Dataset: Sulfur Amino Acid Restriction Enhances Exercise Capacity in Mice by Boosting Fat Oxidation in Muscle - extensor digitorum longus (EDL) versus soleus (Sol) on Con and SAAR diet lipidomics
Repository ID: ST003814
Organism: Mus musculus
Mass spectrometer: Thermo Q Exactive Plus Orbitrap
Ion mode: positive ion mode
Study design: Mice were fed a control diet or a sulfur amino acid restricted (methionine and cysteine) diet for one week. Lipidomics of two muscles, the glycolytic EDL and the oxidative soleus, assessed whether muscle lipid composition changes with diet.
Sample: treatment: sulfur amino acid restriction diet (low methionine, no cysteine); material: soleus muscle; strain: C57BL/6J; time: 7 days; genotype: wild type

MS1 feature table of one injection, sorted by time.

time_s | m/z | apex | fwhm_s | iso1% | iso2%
1133 | 584.560 | 1.4e6 | 8 | 43 | -
1133 | 784.675 | 9.0e5 | 32 | - | -
1133 | 871.677 | 6.3e5 | 14 | 68 | -
1133 | 760.691 | 5.6e5 | 80 | - | -
1133 | 946.740 | 5.5e5 | 8 | 59 | -
1133 | 798.691 | 4.4e5 | 18 | - | -
1133 | 874.930 | 4.2e5 | 14 | 84 | -
1133 | 872.732 | 3.3e5 | 7 | - | -
1135 | 821.660 | 3.0e6 | 10 | 52 | 17
1135 | 553.497 | 1.9e6 | 10 | 40 | -
1135 | 570.523 | 7.1e5 | 10 | 48 | -
1135 | 914.722 | 6.0e5 | 15 | - | -
1135 | 815.965 | 4.5e5 | 7 | 61 | -
1135 | 930.773 | 4.5e5 | 8 | - | -
1136 | 787.747 | 2.0e6 | 176 | - | -
1136 | 936.800 | 1.0e6 | 18 | 69 | -
1136 | 730.681 | 1.0e6 | 45 | - | -
1136 | 858.753 | 7.9e5 | 13 | - | -
1136 | 545.456 | 5.9e5 | 18 | - | -
1136 | 796.738 | 5.2e5 | 8 | 68 | -
1136 | 418.221 | 4.1e5 | 63 | - | -
1136 | 817.457 | 3.9e5 | 8 | 59 | -
1136 | 887.751 | 3.5e5 | 17 | - | -
1138 | 810.754 | 2.5e6 | 8 | 52 | 20
1138 | 783.671 | 1.7e6 | 63 | - | -
1138 | 744.697 | 1.1e6 | 176 | - | -
1138 | 797.686 | 9.3e5 | 26 | - | -
1138 | 948.800 | 6.8e5 | 17 | 80 | -
1138 | 479.518 | 5.6e5 | 22 | - | -
1138 | 599.502 | 4.4e5 | 14 | - | -
1138 | 906.810 | 3.9e5 | 11 | - | -
1138 | 735.777 | 3.9e5 | 32 | - | -
1138 | 691.014 | 3.7e5 | 43 | - | -
1138 | 757.736 | 3.5e5 | 36 | - | -
1139 | 878.722 | 9.8e5 | 11 | 65 | -
1139 | 897.692 | 6.1e5 | 13 | 71 | -
1139 | 754.738 | 5.8e5 | 47 | - | -
1139 | 467.409 | 4.6e5 | 8 | - | -
1139 | 882.714 | 4.1e5 | 10 | - | -
1139 | 868.784 | 3.2e5 | 15 | - | -
1140 | 946.769 | 2.8e6 | 13 | 65 | -
1140 | 847.676 | 2.4e6 | 10 | 54 | 17
1140 | 771.646 | 8.9e5 | 8 | - | -
1140 | 571.471 | 7.3e5 | 15 | 38 | -
1140 | 808.738 | 6.9e5 | 8 | - | -
1140 | 838.748 | 5.6e5 | 8 | - | -
1140 | 908.752 | 4.7e5 | 10 | - | -
1140 | 974.816 | 3.7e5 | 17 | - | -
1140 | 496.544 | 3.6e5 | 7 | - | -
1140 | 880.758 | 3.5e5 | 6 | - | -
1140 | 496.443 | 3.5e5 | 14 | - | -
1140 | 808.719 | 3.4e5 | 6 | - | -
1143 | 493.424 | 1.4e6 | 11 | 33 | -
1143 | 963.819 | 8.5e5 | 17 | 29 | -
1143 | 825.693 | 7.4e5 | 7 | - | -
1143 | 550.555 | 5.5e5 | 8 | - | -
1143 | 841.943 | 4.5e5 | 8 | 65 | -
1143 | 756.697 | 4.3e5 | 26 | - | -
1143 | 533.528 | 4.1e5 | 7 | - | -
1143 | 910.746 | 3.4e5 | 7 | - | -
1145 | 797.661 | 1.9e6 | 10 | 56 | -
1145 | 549.487 | 1.2e6 | 11 | 52 | -
1145 | 759.715 | 1.1e6 | 176 | 29 | -
1145 | 791.998 | 9.5e5 | 8 | 52 | -
1145 | 865.768 | 7.7e5 | 21 | - | -
1145 | 788.751 | 6.8e5 | 24 | - | -
1145 | 915.816 | 6.3e5 | 10 | - | -
1145 | 745.700 | 6.1e5 | 177 | - | -
1145 | 775.681 | 5.7e5 | 10 | 57 | -
1145 | 904.737 | 4.8e5 | 11 | 69 | -
1145 | 279.158 | 4.5e5 | 195 | - | -
1145 | 652.670 | 4.1e5 | 26 | - | -
1145 | 633.530 | 3.8e5 | 49 | - | -
1145 | 626.607 | 3.6e5 | 10 | - | -
1145 | 770.747 | 3.4e5 | 56 | 59 | -
1145 | 624.639 | 3.4e5 | 25 | - | -
1145 | 568.565 | 3.3e5 | 8 | - | -
1146 | 834.753 | 1.6e6 | 7 | 55 | -
1146 | 940.737 | 1.1e6 | 20 | 69 | -
1146 | 906.774 | 7.5e5 | 8 | - | -
1146 | 748.790 | 6.4e5 | 33 | - | -
1146 | 493.533 | 6.4e5 | 11 | - | -
1146 | 661.684 | 4.0e5 | 28 | - | -
1146 | 761.695 | 4.0e5 | 60 | - | -
1146 | 920.790 | 3.4e5 | 7 | - | -
1146 | 635.524 | 3.2e5 | 7 | - | -
1147 | 880.737 | 1.7e6 | 14 | 69 | -
1147 | 873.691 | 1.4e6 | 10 | 75 | -
1147 | 754.690 | 1.1e6 | 13 | 59 | -
1147 | 495.440 | 9.1e5 | 15 | - | -
1147 | 793.426 | 6.5e5 | 8 | 51 | -
1147 | 510.560 | 6.4e5 | 10 | - | -
1147 | 851.711 | 5.2e5 | 7 | - | -
1147 | 941.825 | 5.0e5 | 8 | - | -
1147 | 679.714 | 3.3e5 | 20 | - | -
1149 | 669.509 | 2.3e6 | 18 | 46 | 11
1149 | 966.752 | 1.9e6 | 10 | 61 | -
1149 | 519.440 | 1.5e6 | 11 | 36 | -
1149 | 575.503 | 1.1e6 | 13 | 40 | -
1149 | 962.815 | 1.0e6 | 20 | - | -
1149 | 801.694 | 9.1e5 | 14 | - | -
1149 | 800.758 | 3.7e5 | 131 | - | -
1149 | 869.557 | 3.7e5 | 10 | - | -
1150 | 823.677 | 2.2e6 | 10 | 68 | -
1150 | 946.805 | 6.2e5 | 11 | - | -
1150 | 713.654 | 5.6e5 | 47 | - | -
1150 | 601.518 | 4.8e5 | 13 | - | -
1150 | 749.793 | 4.6e5 | 21 | - | -
1150 | 934.765 | 4.2e5 | 8 | - | -
1150 | 790.835 | 3.5e5 | 11 | - | -
1150 | 755.742 | 3.3e5 | 40 | - | -
1150 | 793.555 | 3.2e5 | 6 | - | -
1152 | 859.748 | 2.8e6 | 10 | 35 | 7
1152 | 884.752 | 1.5e6 | 8 | 33 | -
1152 | 819.471 | 1.4e6 | 10 | 62 | 22
1152 | 923.770 | 1.4e6 | 11 | - | -
1152 | 861.772 | 1.2e6 | 10 | - | -
1152 | 932.787 | 8.1e5 | 11 | 60 | -
1152 | 762.805 | 6.7e5 | 32 | 50 | -
1152 | 928.795 | 4.6e5 | 7 | - | -
1152 | 770.761 | 3.9e5 | 57 | - | -
1152 | 777.823 | 3.2e5 | 13 | - | -
1153 | 950.815 | 2.6e6 | 15 | 67 | -
1153 | 817.968 | 1.1e6 | 7 | - | -
1153 | 545.455 | 5.2e5 | 11 | - | -
1154 | 802.699 | 5.2e5 | 7 | - | -
1154 | 730.653 | 4.7e5 | 239 | - | -
1156 | 978.847 | 3.2e6 | 10 | 59 | -
1156 | 865.551 | 1.9e6 | 13 | 52 | -
1156 | 898.764 | 1.4e6 | 10 | - | -
1156 | 922.785 | 8.7e5 | 7 | - | -
1156 | 899.709 | 8.3e5 | 8 | 53 | -
1156 | 597.487 | 8.1e5 | 17 | 44 | -
1156 | 843.946 | 7.4e5 | 11 | - | -
1156 | 766.776 | 7.2e5 | 29 | 61 | -
1156 | 644.560 | 5.8e5 | 7 | 63 | -
1156 | 892.786 | 4.1e5 | 7 | - | -
1156 | 703.653 | 3.3e5 | 222 | - | -
1157 | 950.793 | 3.0e6 | 8 | 75 | 25
1157 | 863.690 | 2.0e6 | 8 | 77 | 33
1157 | 886.784 | 1.6e6 | 10 | - | -
1157 | 948.783 | 1.4e6 | 14 | 57 | -
1157 | 992.769 | 1.4e6 | 7 | 59 | 28
1157 | 976.832 | 1.2e6 | 13 | 87 | -
1157 | 886.766 | 9.7e5 | 8 | - | -
1157 | 846.524 | 9.7e5 | 11 | - | -
1157 | 954.812 | 7.7e5 | 6 | - | -
1157 | 958.803 | 7.7e5 | 10 | 59 | -
1157 | 972.822 | 6.0e5 | 8 | 52 | -
1157 | 753.763 | 5.8e5 | 47 | 39 | -
1157 | 988.832 | 4.9e5 | 10 | 76 | -
1157 | 941.797 | 3.7e5 | 36 | - | -
1159 | 909.763 | 2.4e6 | 10 | 65 | -
1159 | 849.691 | 2.1e6 | 8 | 63 | 18
1159 | 827.710 | 1.6e6 | 8 | 74 | -
1159 | 964.810 | 8.4e5 | 6 | 59 | -
1159 | 968.824 | 6.2e5 | 18 | 78 | -
1159 | 945.827 | 3.9e5 | 7 | - | -
1160 | 852.796 | 1.8e6 | 10 | 65 | -
1160 | 906.751 | 1.3e6 | 15 | 82 | -
1160 | 932.770 | 9.4e5 | 11 | - | -
1160 | 844.961 | 8.0e5 | 6 | - | -
1161 | 665.596 | 7.8e5 | 148 | - | -
1161 | 824.768 | 6.5e5 | 7 | - | -
1163 | 853.727 | 1.5e6 | 8 | 56 | 25
1163 | 942.810 | 1.3e6 | 20 | 63 | -
1163 | 869.929 | 1.3e6 | 7 | - | -
1163 | 924.783 | 8.0e5 | 8 | - | -
1163 | 571.471 | 7.9e5 | 8 | 32 | -
1163 | 845.515 | 5.1e5 | 7 | - | -
1163 | 683.525 | 5.1e5 | 17 | 58 | -
1163 | 984.820 | 4.6e5 | 8 | - | -
1163 | 663.639 | 3.2e5 | 8 | - | -
1164 | 875.708 | 1.9e6 | 8 | 58 | -
1164 | 935.778 | 1.8e6 | 8 | 73 | -
1164 | 871.570 | 1.5e6 | 8 | 60 | -
1164 | 933.771 | 7.3e5 | 11 | - | -
1164 | 495.440 | 6.4e5 | 8 | - | -
1164 | 837.771 | 5.8e5 | 6 | - | -
1164 | 866.782 | 5.4e5 | 10 | - | -
1164 | 795.435 | 4.5e5 | 6 | - | -
1164 | 601.509 | 3.6e5 | 4 | - | -
1166 | 521.455 | 2.1e6 | 11 | 42 | -
1166 | 523.471 | 1.8e6 | 13 | 32 | 6
1166 | 577.518 | 4.8e5 | 11 | - | -
1166 | 546.284 | 3.7e5 | 21 | - | -
1168 | 862.786 | 1.2e6 | 10 | - | -
1168 | 821.491 | 1.0e6 | 11 | - | -
1168 | 803.710 | 6.6e5 | 8 | - | -
1168 | 804.715 | 6.6e5 | 10 | - | -
1170 | 599.502 | 2.7e6 | 17 | 39 | -
1170 | 968.768 | 1.8e6 | 17 | 79 | -
1170 | 901.721 | 1.2e6 | 8 | 46 | -
1170 | 892.796 | 1.1e6 | 13 | 65 | -
1170 | 819.984 | 1.0e6 | 8 | 64 | -
1170 | 895.917 | 8.3e5 | 6 | - | -
1170 | 961.793 | 8.2e5 | 10 | 65 | -
1170 | 597.486 | 6.4e5 | 13 | 59 | -
1170 | 934.803 | 5.0e5 | 7 | 76 | -
1171 | 880.746 | 1.1e6 | 7 | - | -
1171 | 825.690 | 1.0e6 | 7 | 80 | -
1171 | 782.721 | 9.7e5 | 14 | 64 | -
1171 | 879.743 | 7.5e5 | 8 | - | -
1171 | 819.998 | 6.2e5 | 11 | - | -
1171 | 898.629 | 5.9e5 | 8 | - | -
1171 | 931.812 | 4.7e5 | 7 | - | -
1173 | 908.769 | 1.4e6 | 14 | 57 | -
1174 | 994.785 | 6.4e5 | 13 | 72 | -
1174 | 946.837 | 4.9e5 | 8 | - | -
1175 | 887.779 | 2.6e6 | 10 | 43 | -
1175 | 918.810 | 1.6e6 | 10 | 65 | -
1175 | 847.538 | 1.5e6 | 10 | 59 | -
1175 | 845.960 | 1.5e6 | 8 | 61 | -
1175 | 957.828 | 5.8e5 | 6 | - | -
1175 | 577.509 | 5.3e5 | 13 | - | -
1177 | 911.779 | 2.0e6 | 10 | 60 | -
1177 | 970.782 | 1.7e6 | 10 | 67 | -
1177 | 851.707 | 1.6e6 | 11 | 83 | 23
1177 | 888.800 | 1.5e6 | 10 | 61 | -
1177 | 806.568 | 1.4e6 | 6 | 58 | -
1177 | 834.602 | 1.2e6 | 6 | - | -
1177 | 934.785 | 9.2e5 | 15 | - | -
1177 | 960.818 | 6.2e5 | 11 | 97 | -
1177 | 974.837 | 4.5e5 | 7 | - | -
1177 | 903.781 | 3.9e5 | 10 | - | -
1178 | 845.973 | 1.4e6 | 10 | - | -
1178 | 829.728 | 1.4e6 | 11 | 52 | -
1178 | 735.641 | 4.1e5 | 6 | - | -
1178 | 990.846 | 3.7e5 | 15 | 96 | -
1178 | 947.841 | 3.5e5 | 10 | - | -
1180 | 970.839 | 9.0e5 | 22 | - | -
1180 | 982.841 | 5.7e5 | 7 | - | -
1180 | 263.236 | 3.6e5 | 21 | - | -
1181 | 871.950 | 1.7e6 | 13 | - | -
1181 | 855.742 | 1.6e6 | 11 | - | -
1181 | 944.826 | 1.4e6 | 11 | 56 | -
1181 | 986.836 | 4.7e5 | 10 | - | -
1181 | 926.798 | 4.5e5 | 10 | - | -
1182 | 937.795 | 2.2e6 | 10 | 66 | -
1182 | 873.593 | 1.9e6 | 11 | 63 | -
1182 | 877.721 | 1.9e6 | 8 | 56 | -
1182 | 914.818 | 1.4e6 | 10 | 78 | -
1182 | 871.935 | 8.6e5 | 11 | - | -
1184 | 501.408 | 5.1e5 | 20 | - | -
1184 | 672.591 | 4.6e5 | 7 | - | -
1184 | 996.857 | 3.4e5 | 10 | - | -
1185 | 880.829 | 2.5e6 | 10 | 60 | 19
1185 | 856.746 | 8.2e5 | 13 | - | -
1185 | 993.865 | 3.5e5 | 18 | - | -
1186 | 599.502 | 2.8e6 | 13 | 46 | -
1186 | 602.521 | 1.6e6 | 15 | 23 | -
1186 | 903.738 | 1.1e6 | 11 | 63 | -
1186 | 852.801 | 6.5e5 | 8 | 78 | -
1186 | 971.843 | 5.2e5 | 20 | - | -
1186 | 900.639 | 4.6e5 | 10 | - | -
1188 | 963.810 | 1.2e6 | 10 | 67 | -
1188 | 523.471 | 1.2e6 | 11 | 46 | -
1188 | 881.757 | 9.8e5 | 13 | - | -
1188 | 258.278 | 3.4e5 | 18 | - | -
1188 | 977.825 | 3.3e5 | 8 | - | -
1189 | 806.569 | 1.8e6 | 6 | 44 | -
1189 | 910.782 | 1.5e6 | 18 | - | -
1189 | 779.592 | 1.3e6 | 43 | - | -
1189 | 834.599 | 1.3e6 | 6 | - | -
1189 | 897.931 | 1.2e6 | 10 | - | -
1189 | 972.798 | 7.8e5 | 22 | 89 | -
1189 | 894.812 | 6.6e5 | 10 | - | -
1189 | 758.567 | 5.7e5 | 18 | - | -
1189 | 864.781 | 5.6e5 | 7 | - | -
1189 | 936.821 | 4.9e5 | 7 | - | -
1189 | 737.546 | 4.3e5 | 6 | - | -
1189 | 786.599 | 3.8e5 | 18 | - | -
1191 | 864.801 | 7.9e5 | 8 | 73 | -
1191 | 823.511 | 7.3e5 | 8 | 46 | -
1191 | 897.919 | 6.8e5 | 13 | - | -
1191 | 827.707 | 6.3e5 | 8 | 56 | -
1191 | 821.997 | 5.7e5 | 8 | - | -
1192 | 759.670 | 4.6e5 | 8 | - | -
1193 | 831.744 | 6.8e5 | 10 | - | -
1193 | 832.744 | 6.3e5 | 6 | - | -
1193 | 579.525 | 3.6e5 | 14 | - | -
1195 | 849.554 | 1.5e6 | 10 | 63 | 18
1195 | 853.723 | 1.2e6 | 11 | 68 | 26
1195 | 920.826 | 1.2e6 | 11 | 85 | -
1195 | 914.798 | 1.1e6 | 11 | - | -
1195 | 847.973 | 1.1e6 | 11 | - | -
1195 | 847.994 | 8.1e5 | 10 | - | -
1195 | 948.852 | 5.1e5 | 11 | 73 | -
1195 | 992.862 | 5.0e5 | 10 | - | -
1195 | 936.800 | 4.6e5 | 21 | - | -
1195 | 905.797 | 4.5e5 | 7 | - | -
1196 | 551.503 | 2.2e6 | 15 | 50 | 11
1196 | 890.817 | 1.5e6 | 10 | 58 | -
1196 | 847.983 | 1.5e6 | 14 | 35 | -
1196 | 848.979 | 9.4e5 | 8 | - | -
1196 | 962.836 | 6.5e5 | 11 | 82 | -
1196 | 850.572 | 3.8e5 | 11 | - | -
1198 | 810.753 | 1.5e6 | 13 | 54 | 20
1199 | 873.966 | 1.5e6 | 14 | - | -
1199 | 916.810 | 1.0e6 | 11 | - | -
1199 | 313.273 | 4.3e5 | 15 | - | -
1200 | 778.588 | 2.5e6 | 35 | - | -
1200 | 939.812 | 1.8e6 | 14 | 83 | -
1200 | 875.612 | 1.7e6 | 14 | 57 | 19
1200 | 879.737 | 1.5e6 | 13 | 63 | -
1200 | 946.841 | 1.2e6 | 11 | 75 | -
1200 | 857.758 | 1.1e6 | 11 | 58 | -
1200 | 988.853 | 6.0e5 | 13 | - | -
1200 | 807.573 | 5.9e5 | 15 | - | -
1200 | 974.869 | 5.7e5 | 13 | 61 | -
1202 | 948.874 | 5.3e5 | 11 | - | -
1202 | 962.889 | 3.9e5 | 7 | - | -
1202 | 874.490 | 3.6e5 | 6 | - | -
1203 | 930.809 | 4.8e5 | 8 | 82 | -
1203 | 954.830 | 4.2e5 | 11 | - | -
1203 | 263.236 | 3.7e5 | 11 | - | -
1203 | 529.439 | 3.3e5 | 7 | - | -
1205 | 974.816 | 8.3e5 | 24 | 68 | -
1206 | 666.597 | 4.1e5 | 13 | - | -
1206 | 763.670 | 3.3e5 | 10 | - | -
1207 | 899.943 | 1.5e6 | 11 | - | -
1207 | 905.755 | 1.5e6 | 13 | 59 | 19
1207 | 883.774 | 1.1e6 | 11 | 62 | 36
1209 | 965.827 | 1.6e6 | 11 | 64 | -
1209 | 902.671 | 9.8e5 | 13 | 36 | -
1209 | 972.856 | 9.6e5 | 21 | 76 | -
1209 | 899.928 | 8.9e5 | 11 | - | -
1209 | 848.668 | 5.0e5 | 7 | - | -
1209 | 700.605 | 3.3e5 | 28 | - | -
1210 | 979.843 | 5.3e5 | 11 | - | -
1210 | 844.741 | 4.3e5 | 8 | - | -
1210 | 599.502 | 3.8e5 | 11 | - | -
1212 | 996.895 | 1.2e6 | 8 | 53 | -
1212 | 867.819 | 6.8e5 | 7 | - | -
1212 | 829.725 | 5.1e5 | 7 | - | -
1212 | 549.596 | 3.2e5 | 6 | - | -
1213 | 754.739 | 5.3e5 | 21 | 78 | -
1213 | 546.284 | 4.9e5 | 6 | - | -
1213 | 738.744 | 4.0e5 | 6 | - | -
1213 | 780.755 | 3.7e5 | 10 | - | -
1213 | 464.372 | 3.6e5 | 6 | - | -
1214 | 976.830 | 1.5e6 | 24 | 65 | -
1214 | 892.832 | 1.4e6 | 11 | 75 | -
1214 | 922.842 | 1.3e6 | 8 | 92 | -
1214 | 938.816 | 6.6e5 | 10 | - | -
1214 | 870.753 | 4.8e5 | 10 | - | -
1214 | 313.273 | 4.5e5 | 11 | - | -
1214 | 961.858 | 4.5e5 | 6 | - | -
1214 | 619.514 | 4.3e5 | 14 | - | -
1214 | 791.733 | 4.2e5 | 18 | - | -
1214 | 951.875 | 3.9e5 | 6 | - | -
1214 | 668.616 | 3.3e5 | 14 | - | -
1216 | 851.578 | 1.7e6 | 8 | 57 | 18
1216 | 855.738 | 1.5e6 | 10 | 46 | -
1216 | 849.998 | 1.4e6 | 7 | - | -
1216 | 833.756 | 1.1e6 | 7 | 59 | 17
1216 | 549.487 | 8.7e5 | 6 | - | -
1216 | 849.985 | 8.1e5 | 11 | - | -
1216 | 665.595 | 7.5e5 | 42 | - | -
1216 | 964.850 | 6.7e5 | 7 | 67 | -
1216 | 816.753 | 3.4e5 | 24 | - | -
1216 | 714.618 | 3.3e5 | 7 | - | -
1217 | 665.459 | 5.0e5 | 13 | - | -
1219 | 984.875 | 8.0e5 | 7 | - | -
1220 | 948.858 | 1.4e6 | 13 | 65 | 34
1220 | 976.884 | 3.9e5 | 13 | - | -
1221 | 941.826 | 1.7e6 | 15 | 57 | -
1221 | 881.753 | 1.6e6 | 11 | 59 | -
1221 | 875.966 | 1.4e6 | 13 | - | -
1221 | 877.629 | 1.4e6 | 13 | 67 | -
1221 | 859.774 | 8.5e5 | 13 | 77 | 50
1221 | 990.867 | 5.6e5 | 7 | 48 | -
1223 | 742.669 | 2.1e6 | 8 | 61 | 14
1223 | 918.827 | 6.6e5 | 11 | - | -
1223 | 932.824 | 5.1e5 | 11 | 66 | -
1223 | 576.506 | 5.1e5 | 14 | - | -
1224 | 834.600 | 1.3e6 | 6 | 56 | -
1224 | 975.875 | 7.8e5 | 22 | - | -
1224 | 807.571 | 7.2e5 | 7 | - | -
1226 | 875.983 | 9.5e5 | 10 | - | -
1227 | 838.785 | 2.6e6 | 17 | 60 | 19
1227 | 901.957 | 1.6e6 | 8 | - | -
1227 | 885.789 | 1.3e6 | 11 | 48 | 33
1227 | 944.843 | 8.0e5 | 11 | 35 | -
1227 | 667.612 | 5.5e5 | 22 | - | -
1228 | 967.842 | 1.7e6 | 15 | 65 | -
1228 | 904.680 | 1.0e6 | 14 | 40 | -
1228 | 690.617 | 9.1e5 | 14 | 60 | 13
1228 | 903.128 | 3.2e5 | 10 | - | -
1230 | 959.846 | 5.7e5 | 10 | - | -
1230 | 339.288 | 4.8e5 | 20 | - | -
1231 | 601.518 | 2.0e6 | 11 | 37 | -
1231 | 901.945 | 1.3e6 | 13 | - | -
1231 | 974.873 | 1.0e6 | 25 | - | -
1231 | 958.842 | 5.4e5 | 13 | - | -
1233 | 907.769 | 1.5e6 | 18 | 61 | -
1233 | 808.773 | 1.2e6 | 10 | 47 | -
1233 | 940.830 | 9.7e5 | 20 | - | -
1233 | 906.789 | 4.1e5 | 7 | - | -
1233 | 592.537 | 3.4e5 | 4 | - | -
